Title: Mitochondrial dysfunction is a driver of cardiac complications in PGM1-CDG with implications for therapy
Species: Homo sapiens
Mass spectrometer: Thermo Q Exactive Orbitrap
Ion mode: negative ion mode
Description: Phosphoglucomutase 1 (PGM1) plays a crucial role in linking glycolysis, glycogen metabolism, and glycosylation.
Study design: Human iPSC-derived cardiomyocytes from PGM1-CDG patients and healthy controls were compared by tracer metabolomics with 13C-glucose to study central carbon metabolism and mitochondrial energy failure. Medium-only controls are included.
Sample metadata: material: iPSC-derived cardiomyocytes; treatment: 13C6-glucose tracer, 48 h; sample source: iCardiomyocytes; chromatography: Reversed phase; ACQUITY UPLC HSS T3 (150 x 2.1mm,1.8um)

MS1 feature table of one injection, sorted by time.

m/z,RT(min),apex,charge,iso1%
276.925,9.23,6.3e5,-,-
352.197,9.23,4.6e5,-,-
274.985,9.23,4.6e5,-,-
226.012,9.24,8.6e6,1,7
129.033,9.24,1.6e6,-,-
231.915,9.24,1.2e6,-,-
232.914,9.24,1.1e6,-,-
274.924,9.24,4.8e5,-,-
115.921,9.25,1.4e7,-,-
171.028,9.25,1.0e7,1,6
78.959,9.25,5.7e6,-,-
234.915,9.25,1.7e6,-,-
205.963,9.25,1.3e6,-,-
236.917,9.25,7.0e5,-,-
230.914,9.25,6.7e5,-,-
258.081,9.25,6.4e5,-,-
273.926,9.25,5.1e5,-,-
287.052,9.26,6.9e5,-,-
141.017,9.27,1.6e7,-,-
279.060,9.27,2.5e6,-,-
208.983,9.28,3.5e6,1,4
228.916,9.28,1.0e6,-,-
128.040,9.28,6.9e5,-,-
115.921,9.29,1.7e7,-,-
247.994,9.30,3.0e6,1,6
185.994,9.30,1.9e6,-,-
204.965,9.30,1.5e6,-,-
224.023,9.30,1.4e6,-,-
238.033,9.31,8.7e5,-,-
206.961,9.31,6.6e5,-,-
244.974,9.31,6.0e5,-,-
210.039,9.32,6.4e6,1,8
99.009,9.32,1.2e6,-,-
215.054,9.32,8.5e5,-,-
243.976,9.32,7.9e5,-,-
187.991,9.32,6.4e5,-,-
129.039,9.34,1.6e7,-,-
203.068,9.34,1.5e6,1,10
199.023,9.35,1.8e6,-,-
78.959,9.38,6.0e6,-,-
253.031,9.38,6.8e5,-,-
268.983,9.38,4.9e5,-,-
87.009,9.39,1.3e7,-,-
201.017,9.39,5.3e5,-,-
210.932,9.39,4.9e5,-,-
156.926,9.39,4.9e5,-,-
210.091,9.39,4.4e5,-,-
154.929,9.41,1.7e6,-,-
235.979,9.41,7.6e5,-,-
253.010,9.43,1.0e6,-,-
117.929,9.44,5.0e6,-,-
194.095,9.44,2.0e6,1,10
300.049,9.44,1.7e6,-,-
300.127,9.44,1.5e6,1,14
273.038,9.44,5.1e5,-,-
87.009,9.45,1.6e7,-,-
234.976,9.45,1.1e7,-,-
155.002,9.45,9.1e6,-,-
235.974,9.45,6.3e6,-,-
78.959,9.45,5.9e6,-,-
236.971,9.45,4.1e6,1,6
211.929,9.45,8.7e5,-,-
132.030,9.45,8.4e5,-,-
212.911,9.45,7.7e5,-,-
208.950,9.46,1.1e6,-,-
130.957,9.46,8.3e5,-,-
173.046,9.46,5.9e5,-,-
156.991,9.48,1.2e6,-,-
213.909,9.48,1.1e6,-,-
140.012,9.48,7.5e5,-,-
280.168,9.48,7.4e5,-,-
260.976,9.48,7.3e5,-,-
238.969,9.48,6.1e5,-,-
178.973,9.49,5.4e6,-,-
271.940,9.49,6.8e5,-,-
174.947,9.49,6.6e5,-,-
136.041,9.51,8.7e5,-,-
306.067,9.51,5.6e5,-,-
217.003,9.52,1.8e6,-,-
316.978,9.52,8.7e5,-,-
317.976,9.53,1.3e6,-,-
157.012,9.53,6.1e5,-,-
307.080,9.54,1.1e7,-,-
78.919,9.56,6.6e5,-,-
80.917,9.57,8.7e5,-,-
130.944,9.60,9.5e6,-,-
176.057,9.60,5.8e5,-,-
119.035,9.61,7.3e6,-,-
75.009,9.61,3.3e6,-,-
72.993,9.61,1.1e6,-,-
130.944,9.65,1.0e7,-,-
155.002,9.65,8.8e6,-,-
121.030,9.65,4.9e6,-,-
134.047,9.65,1.0e6,-,-
361.996,9.65,7.6e5,-,-
169.062,9.65,5.6e5,-,-
229.012,9.66,1.9e6,-,-
426.035,9.67,1.6e6,-,-
304.061,9.67,1.3e6,1,10
322.071,9.67,6.1e5,-,-
